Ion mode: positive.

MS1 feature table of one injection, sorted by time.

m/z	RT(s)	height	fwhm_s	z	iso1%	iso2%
146.944	29	8.3e0	2	-	-	-
130.970	29	4.7e1	21	-	-	-
117.936	29	2.2e1	3	-	-	-
182.989	29	1.1e1	5	-	-	-
111.976	29	5.4e0	4	-	-	-
102.016	30	6.1e0	4	-	-	-
112.957	31	8.9e0	3	-	-	-
115.966	31	8.1e0	2	-	-	-
128.955	32	4.4e1	21	-	-	-
114.978	32	7.2e0	5	-	-	-
155.003	34	7.1e0	9	-	-	-
113.966	35	4.8e1	25	-	-	-
141.003	35	5.1e0	3	-	-	-
236.938	36	8.1e0	4	-	-	-
111.022	36	5.1e0	4	-	-	-
135.947	37	1.2e1	4	-	-	-
145.936	38	2.4e1	5	-	-	-
118.948	38	1.1e1	5	-	-	-
246.865	38	4.1e0	5	-	-	-
241.891	39	1.7e1	8	-	-	-
142.963	39	1.3e1	5	-	-	-
126.952	39	8.1e0	4	-	-	-
139.023	39	5.1e0	4	-	-	-
146.166	41	4.4e1	2	-	-	-
498.909	42	4.3e1	3	-	-	-
614.872	42	3.8e1	3	-	-	-
123.044	43	3.8e1	4	-	-	-
611.902	43	3.2e1	3	-	-	-
683.831	43	2.4e1	2	-	-	-
369.881	43	2.2e1	4	-	-	-
110.311	43	1.9e1	2	-	-	-
728.858	43	1.8e1	3	-	-	-
616.853	43	1.8e1	3	-	-	-
153.949	43	1.6e1	4	-	-	-
151.955	43	1.5e1	4	-	-	-
525.904	43	4.7e1	4	-	-	-
442.881	43	4.5e1	3	-	-	-
446.831	43	4.4e1	4	-	-	-
755.851	43	4.2e1	3	-	-	-
110.266	43	4.2e1	3	-	-	-
610.892	43	3.7e1	4	-	-	-
117.949	43	2.8e1	4	-	-	-
242.003	43	2.2e1	4	-	-	-
146.164	43	2.0e1	2	-	-	-
297.952	43	1.7e1	3	-	-	-
902.794	43	1.6e1	3	-	-	-
127.025	43	1.1e1	4	-	-	-
102.024	43	1.1e1	4	-	-	-
481.858	44	3.3e1	3	-	-	-
899.821	44	2.9e1	2	-	-	-
245.024	44	2.0e1	4	-	-	-
156.017	44	1.8e1	3	-	-	-
145.946	44	1.7e1	3	-	-	-
210.888	47	4.6e1	2	-	-	-
131.056	51	4.7e1	3	-	-	-
177.062	52	3.3e1	6	-	-	-
351.077	55	3.2e1	4	-	-	-
448.177	56	4.8e1	3	-	-	-
187.108	56	3.7e1	3	-	-	-
631.147	56	3.4e1	3	-	-	-
837.134	56	3.1e1	4	-	-	-
112.050	56	2.9e1	3	-	-	-
115.041	56	2.2e1	4	-	-	-
184.078	56	2.1e1	5	-	-	-
106.052	56	1.4e1	6	-	-	-
396.040	56	4.3e1	4	-	-	-
1201.262	57	4.1e1	4	-	-	-
230.998	57	2.5e1	9	-	-	-
499.124	57	2.2e1	10	-	-	-
519.010	58	3.4e1	3	-	-	-
174.893	58	3.4e1	8	-	-	-
241.156	58	2.8e1	4	-	-	-
758.989	58	2.2e1	4	-	-	-
169.013	59	3.6e1	3	-	-	-
210.942	59	2.9e1	4	-	-	-
652.933	59	2.0e1	4	-	-	-
243.999	59	4.4e1	3	-	-	-
227.023	59	3.6e1	3	-	-	-
455.111	59	2.3e1	5	-	-	-
215.021	60	1.1e1	4	-	-	-
102.056	61	1.9e1	3	-	-	-
433.027	61	1.5e1	4	-	-	-
490.189	61	2.6e1	4	1	27	-
184.082	61	1.7e1	5	-	-	-
494.015	62	1.7e1	4	-	-	-
396.032	63	3.6e1	6	-	-	-
463.068	63	2.3e1	6	-	-	-
384.092	63	2.5e1	6	-	-	-
476.173	63	1.9e1	3	-	-	-
279.047	63	1.5e1	5	-	-	-
219.027	64	1.3e1	6	-	-	-
570.923	64	6.1e0	3	-	-	-
138.053	65	8.5e0	2	-	-	-
175.121	65	1.4e1	4	-	-	-
115.033	65	8.1e0	5	-	-	-
325.110	65	7.2e0	4	-	-	-
149.059	65	6.1e0	4	-	-	-
286.910	66	8.0e0	4	-	-	-
115.039	66	1.1e1	7	-	-	-
815.929	66	7.1e0	4	-	-	-
499.009	67	4.3e0	5	-	-	-
247.045	67	3.1e1	8	-	-	-
177.959	67	1.1e1	5	-	-	-
652.959	67	7.1e0	3	-	-	-
455.105	67	7.1e0	3	-	-	-
116.041	67	5.1e0	4	-	-	-
205.956	68	2.1e1	8	-	-	-
189.043	68	1.6e1	7	-	-	-
321.968	68	2.7e1	4	-	-	-
158.967	68	9.9e0	4	-	-	-
652.959	68	7.1e0	3	-	-	-
147.077	69	2.8e1	7	-	-	-
102.054	69	1.5e1	4	-	-	-
334.976	69	1.3e1	3	-	-	-
143.032	69	9.1e0	7	-	-	-
365.106	70	2.9e1	7	-	-	-
463.061	70	5.1e0	10	-	-	-
165.059	71	3.2e1	4	-	-	-
139.041	71	9.1e0	7	-	-	-
420.969	71	8.1e0	2	-	-	-
175.022	71	7.1e0	3	-	-	-
128.953	71	1.4e1	5	-	-	-
184.070	71	1.1e1	2	-	-	-
497.026	71	9.1e0	5	-	-	-
131.047	71	6.6e0	6	-	-	-
460.209	72	8.1e0	5	-	-	-
543.129	72	3.2e1	4	-	-	-
141.964	73	2.8e1	5	-	-	-
213.016	73	4.8e0	4	-	-	-
325.049	73	4.2e1	4	-	-	-
277.029	73	1.5e1	4	-	-	-
231.991	74	9.9e0	3	-	-	-
116.074	74	9.1e0	6	-	-	-
365.001	74	7.1e0	4	-	-	-
435.040	74	5.1e0	6	-	-	-
276.121	74	4.1e1	5	-	-	-
141.960	74	3.6e1	7	-	-	-
215.031	74	1.3e1	6	-	-	-
589.074	75	1.4e1	4	-	-	-
104.070	75	9.1e0	6	-	-	-
105.109	75	6.1e0	7	-	-	-
148.061	76	3.7e1	12	-	-	-
130.050	76	3.7e1	3	-	-	-
335.959	76	3.0e1	4	-	-	-
111.013	77	1.8e1	3	-	-	-
139.004	77	3.7e1	5	-	-	-
145.049	77	1.2e1	6	-	-	-
165.056	78	3.0e1	8	-	-	-
128.948	78	1.2e1	5	-	-	-
169.011	78	9.1e0	3	-	-	-
277.982	78	6.1e0	4	-	-	-
174.080	78	2.0e1	5	-	-	-
589.086	78	1.8e1	8	-	-	-
115.039	78	1.8e1	7	-	-	-
143.037	78	9.4e0	4	-	-	-
460.205	79	4.2e1	3	-	-	-
101.021	79	1.1e1	8	-	-	-
136.063	80	4.2e1	3	-	-	-
439.992	80	9.1e0	5	-	-	-
124.044	81	2.6e1	3	-	-	-
230.996	81	4.0e1	4	-	-	-
130.049	81	2.6e1	4	-	-	-
242.991	81	1.6e1	4	-	-	-
116.073	81	7.1e0	3	-	-	-
102.092	81	5.1e0	5	-	-	-
116.034	81	5.1e0	4	-	-	-
407.039	82	1.2e1	4	-	-	-
275.985	82	9.1e0	4	-	-	-
131.032	82	5.1e0	5	-	-	-
419.972	84	2.0e1	3	-	-	-
130.970	84	1.6e1	6	-	-	-
158.964	84	2.7e1	17	-	-	-
382.076	84	1.6e1	4	-	-	-
152.062	84	1.6e1	5	-	-	-
308.101	84	1.3e1	2	-	-	-
591.067	84	6.1e0	3	-	-	-
102.058	85	1.3e1	11	-	-	-
349.957	85	7.1e0	5	-	-	-
246.986	85	1.3e1	5	-	-	-
114.981	85	6.1e0	5	-	-	-
140.006	85	5.7e0	5	-	-	-
128.958	86	1.4e1	6	-	-	-
130.963	86	1.1e1	4	-	-	-
104.055	86	3.1e1	4	-	-	-
143.038	86	2.3e1	3	-	-	-
348.078	87	3.0e1	5	-	-	-
382.005	87	9.2e0	3	-	-	-
147.029	89	3.6e1	3	-	-	-
222.057	89	2.6e1	5	-	-	-
431.950	89	1.7e1	5	-	-	-
405.994	89	3.9e1	3	-	-	-
113.963	89	1.4e1	3	-	-	-
263.015	89	1.2e1	3	-	-	-
141.017	90	3.6e1	4	-	-	-
123.009	90	1.2e1	6	-	-	-
102.093	90	7.1e0	7	-	-	-
186.014	90	6.8e0	4	-	-	-
247.129	90	2.8e1	3	-	-	-
263.958	90	2.4e1	5	-	-	-
874.951	90	2.4e1	4	-	-	-
453.004	90	2.0e1	8	-	-	-
442.977	91	4.6e1	3	-	-	-
407.031	91	3.7e1	3	-	-	-
148.058	91	2.7e1	4	-	-	-
451.984	91	2.7e1	6	-	-	-
683.934	91	2.2e1	5	-	-	-
347.974	91	2.0e1	4	-	-	-
187.117	91	1.9e1	4	-	-	-
402.943	91	5.8e0	4	-	-	-
435.981	91	3.2e1	4	-	-	-
391.994	91	3.1e1	5	-	-	-
433.999	91	2.0e1	3	-	-	-
338.100	92	3.4e1	5	-	-	-
201.959	92	3.3e1	8	-	-	-
485.030	92	9.1e0	5	-	-	-
674.192	92	1.1e1	5	-	-	-
121.071	93	8.9e0	3	-	-	-
150.076	93	7.1e0	6	-	-	-
115.040	93	7.1e0	6	-	-	-
229.155	94	4.2e1	4	-	-	-
426.001	94	5.1e0	3	-	-	-
348.074	94	2.5e1	3	-	-	-
104.111	95	1.8e1	13	-	-	-
394.973	95	5.1e0	3	-	-	-
121.065	95	1.3e1	2	-	-	-
147.069	95	9.8e0	5	-	-	-
170.081	96	1.2e1	5	-	-	-
120.066	96	8.1e0	8	-	-	-
228.974	97	2.4e1	3	-	-	-
130.053	97	4.6e1	9	-	-	-
155.009	97	6.1e0	4	-	-	-
256.137	98	3.0e1	5	-	-	-
124.053	98	1.2e1	7	-	-	-
287.977	99	1.1e1	3	-	-	-
129.020	99	1.5e1	3	-	-	-
182.082	100	2.9e1	4	-	-	-
145.929	100	1.0e1	3	-	-	-
211.967	100	1.0e1	4	-	-	-
229.166	100	1.7e1	3	-	-	-
170.084	101	1.6e1	5	-	-	-
159.038	101	6.1e0	7	-	-	-
130.050	102	2.3e1	5	-	-	-
156.967	102	7.1e0	3	-	-	-
275.884	103	4.4e0	4	-	-	-
182.080	104	4.8e1	3	-	-	-
130.966	104	2.6e1	6	-	-	-
118.091	104	5.1e0	5	-	-	-
158.965	104	4.4e1	11	-	-	-
128.956	104	2.5e1	17	-	-	-
113.967	105	2.5e1	15	-	-	-
186.954	105	9.8e0	8	-	-	-
142.964	106	8.2e0	3	-	-	-
349.965	106	4.1e0	3	-	-	-
145.930	106	1.0e1	4	-	-	-
348.070	107	2.8e1	3	-	-	-
143.964	107	2.5e1	7	-	-	-
127.042	107	7.1e0	5	-	-	-
102.090	107	7.1e0	6	-	-	-
121.069	108	2.5e1	4	-	-	-
115.042	109	8.1e0	5	-	-	-
130.971	109	2.9e1	7	-	-	-
115.968	110	7.1e0	8	-	-	-
169.014	110	1.5e1	4	-	-	-
141.021	111	7.1e0	6	-	-	-
203.056	111	5.1e0	4	-	-	-
830.311	111	1.1e1	4	-	-	-
275.022	112	2.9e1	6	-	-	-
205.040	112	2.2e1	3	-	-	-
111.022	112	1.0e1	6	-	-	-
524.192	112	1.6e1	7	-	-	-
148.056	112	1.2e1	4	-	-	-
538.131	113	4.7e1	5	-	-	-
119.050	113	4.6e1	4	-	-	-
471.030	113	1.6e1	3	-	-	-
152.060	113	4.3e1	4	-	-	-
308.578	113	2.5e1	3	-	-	-
241.157	114	4.3e1	7	-	-	-
188.999	114	1.1e1	5	-	-	-
213.984	114	2.5e1	4	-	-	-
221.096	115	2.8e1	3	-	-	-
189.126	115	2.5e1	2	-	-	-
155.000	115	8.1e0	3	-	-	-
170.049	115	4.5e1	4	-	-	-
322.082	115	2.5e1	4	-	-	-
219.052	115	2.0e1	3	-	-	-
169.013	116	3.8e1	3	-	-	-
544.188	116	7.1e0	5	-	-	-
391.288	117	6.1e0	3	-	-	-
130.969	118	2.4e1	5	-	-	-
260.163	119	4.4e1	3	-	-	-
241.161	119	3.5e1	6	-	-	-
121.065	119	1.5e1	6	-	-	-
206.105	119	6.1e0	5	-	-	-
117.938	120	5.9e0	4	-	-	-
148.059	120	7.1e0	4	-	-	-
123.060	120	6.1e0	4	-	-	-
233.150	121	4.1e1	2	-	-	-
288.210	122	1.7e1	3	-	-	-
127.041	122	5.1e0	5	-	-	-
116.071	122	3.5e1	6	-	-	-
385.269	122	1.8e1	5	-	-	-
134.106	122	1.3e1	2	-	-	-
114.968	122	6.3e0	4	-	-	-
462.185	123	5.1e0	4	-	-	-
137.052	124	7.1e0	4	-	-	-
186.073	124	8.1e0	4	-	-	-
307.088	125	1.2e1	4	-	-	-
171.118	125	1.0e1	5	-	-	-
435.208	125	6.1e0	4	-	-	-
253.130	125	4.6e0	5	-	-	-
116.067	125	1.3e1	4	-	-	-
128.953	127	4.3e1	13	-	-	-
111.024	127	1.3e1	3	-	-	-
385.993	127	6.1e0	5	-	-	-
104.108	127	5.1e0	4	-	-	-
171.025	128	1.1e1	4	-	-	-
143.963	128	1.7e1	6	-	-	-
140.956	128	6.3e0	4	-	-	-
465.165	128	5.5e0	3	-	-	-
480.117	129	6.8e0	5	-	-	-
203.143	130	3.2e1	3	-	-	-
478.114	130	2.7e1	4	-	-	-
481.110	130	2.1e1	3	-	-	-
100.510	131	9.1e0	2	-	-	-
154.975	131	7.8e0	7	-	-	-
175.097	132	1.5e1	3	-	-	-
114.057	132	7.1e0	6	-	-	-
156.970	132	1.1e1	4	-	-	-
115.965	132	1.1e1	3	-	-	-
150.057	133	2.9e1	3	-	-	-
157.997	134	9.6e0	4	-	-	-
303.888	135	5.1e0	3	-	-	-
100.513	135	7.1e0	4	-	-	-
102.091	136	7.1e0	9	-	-	-
112.020	136	7.1e0	3	-	-	-
111.021	137	1.8e1	11	-	-	-
102.017	137	6.1e0	13	-	-	-
304.138	137	4.1e0	3	-	-	-
130.969	138	4.7e1	19	-	-	-
102.096	139	1.0e1	6	-	-	-
286.142	140	2.5e1	5	-	-	-
143.964	140	1.2e1	5	-	-	-
109.030	140	7.5e0	7	-	-	-
166.088	140	9.8e0	3	-	-	-
111.981	140	9.1e0	4	-	-	-
120.086	141	1.1e1	7	-	-	-
203.061	141	5.1e0	5	-	-	-
152.056	141	5.0e0	4	-	-	-
297.114	141	2.3e1	3	-	-	-
158.005	141	1.2e1	4	-	-	-
115.968	141	7.1e0	6	-	-	-
114.978	142	1.1e1	7	-	-	-
100.513	142	7.1e0	5	-	-	-
112.958	142	8.1e0	10	-	-	-
153.954	142	5.1e0	3	-	-	-
182.974	143	1.2e1	3	-	-	-
293.105	144	6.1e0	4	-	-	-
116.070	144	9.2e0	5	-	-	-
102.011	144	7.1e0	4	-	-	-
140.953	144	4.3e0	3	-	-	-
128.953	145	4.8e1	5	-	-	-
535.137	145	1.7e1	4	-	-	-
115.971	145	8.8e0	3	-	-	-
321.102	145	2.9e1	4	-	-	-
305.126	146	2.6e1	3	-	-	-
330.146	146	4.1e0	5	-	-	-
169.051	147	3.3e1	4	-	-	-
117.940	147	6.5e0	3	-	-	-
128.953	148	4.3e1	5	-	-	-
186.959	148	2.8e1	12	-	-	-
112.965	148	1.4e1	5	-	-	-
110.018	148	5.1e0	4	-	-	-
114.975	149	7.4e0	4	-	-	-
115.972	150	1.2e1	5	-	-	-
158.006	151	1.2e1	7	-	-	-
102.092	152	7.1e0	6	-	-	-
549.160	152	4.1e1	3	-	-	-
168.094	153	2.7e1	4	-	-	-
745.377	153	2.1e1	5	-	-	-
746.371	153	8.1e0	5	-	-	-
157.135	153	6.2e0	6	-	-	-
107.050	153	3.1e1	2	-	-	-
338.097	153	1.7e1	5	-	-	-
339.119	153	9.1e0	3	-	-	-
340.107	153	8.1e0	3	-	-	-
182.987	155	9.1e0	6	-	-	-
149.961	156	8.1e0	3	-	-	-
158.007	157	1.3e1	7	-	-	-
156.968	157	5.1e0	6	-	-	-
154.988	158	1.3e1	5	-	-	-
143.118	158	5.1e0	5	-	-	-
316.190	158	5.1e0	4	-	-	-
261.044	159	3.6e1	3	-	-	-
384.011	159	2.1e1	3	-	-	-
112.019	159	1.1e1	15	-	-	-
195.121	159	2.1e1	5	-	-	-
132.100	159	1.6e1	4	-	-	-
274.179	159	1.4e1	2	-	-	-
114.973	159	1.2e1	6	-	-	-
391.216	159	9.1e0	5	-	-	-
